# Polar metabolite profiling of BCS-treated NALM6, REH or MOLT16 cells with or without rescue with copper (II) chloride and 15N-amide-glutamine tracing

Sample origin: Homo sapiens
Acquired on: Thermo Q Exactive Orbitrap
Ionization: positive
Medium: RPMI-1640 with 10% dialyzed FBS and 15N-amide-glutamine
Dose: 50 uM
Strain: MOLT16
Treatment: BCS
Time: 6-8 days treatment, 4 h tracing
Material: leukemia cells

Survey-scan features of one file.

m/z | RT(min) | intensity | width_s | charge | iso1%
199.984 | 5.68 | 1.3e5 | 72 | - | -
309.226 | 5.68 | 1.2e5 | 35 | - | -
318.081 | 5.68 | 1.2e5 | 13 | - | -
172.142 | 5.68 | 1.1e5 | 56 | - | -
699.014 | 5.68 | 1.1e5 | 14 | - | -
581.009 | 5.68 | 9.6e4 | 10 | - | -
136.087 | 5.68 | 8.9e4 | 14 | - | -
289.091 | 5.68 | 8.6e4 | 13 | - | -
353.115 | 5.70 | 8.6e5 | 13 | 1 | 23
304.065 | 5.70 | 6.4e5 | 22 | - | -
112.039 | 5.70 | 2.9e5 | 30 | - | -
246.060 | 5.70 | 2.1e5 | 13 | - | -
112.051 | 5.70 | 2.1e5 | 14 | - | -
667.009 | 5.70 | 1.7e5 | 16 | - | -
199.072 | 5.70 | 1.4e5 | 14 | - | -
344.071 | 5.70 | 1.2e5 | 12 | - | -
360.111 | 5.70 | 1.1e5 | 14 | - | -
202.181 | 5.70 | 1.0e5 | 22 | - | -
316.101 | 5.70 | 9.0e4 | 54 | - | -
395.993 | 5.70 | 8.9e4 | 13 | - | -
271.038 | 5.72 | 9.4e5 | 17 | 1 | 15
454.054 | 5.72 | 4.8e5 | 12 | - | -
332.097 | 5.72 | 4.5e5 | 14 | - | -
535.092 | 5.72 | 3.7e5 | 40 | - | -
398.117 | 5.72 | 2.5e5 | 57 | - | -
207.076 | 5.72 | 2.1e5 | 17 | - | -
366.984 | 5.72 | 2.0e5 | 52 | - | -
313.142 | 5.72 | 1.5e5 | 81 | - | -
398.009 | 5.72 | 1.4e5 | 26 | - | -
240.050 | 5.72 | 1.4e5 | 10 | - | -
312.114 | 5.72 | 1.4e5 | 84 | - | -
403.097 | 5.72 | 1.4e5 | 32 | - | -
164.144 | 5.72 | 1.3e5 | 30 | - | -
546.030 | 5.72 | 1.3e5 | 16 | - | -
385.069 | 5.72 | 1.1e5 | 83 | - | -
274.091 | 5.72 | 1.1e5 | 38 | - | -
733.000 | 5.72 | 1.1e5 | 38 | - | -
303.081 | 5.72 | 1.1e5 | 45 | - | -
297.107 | 5.72 | 1.1e5 | 14 | - | -
288.070 | 5.72 | 8.9e4 | 22 | - | -
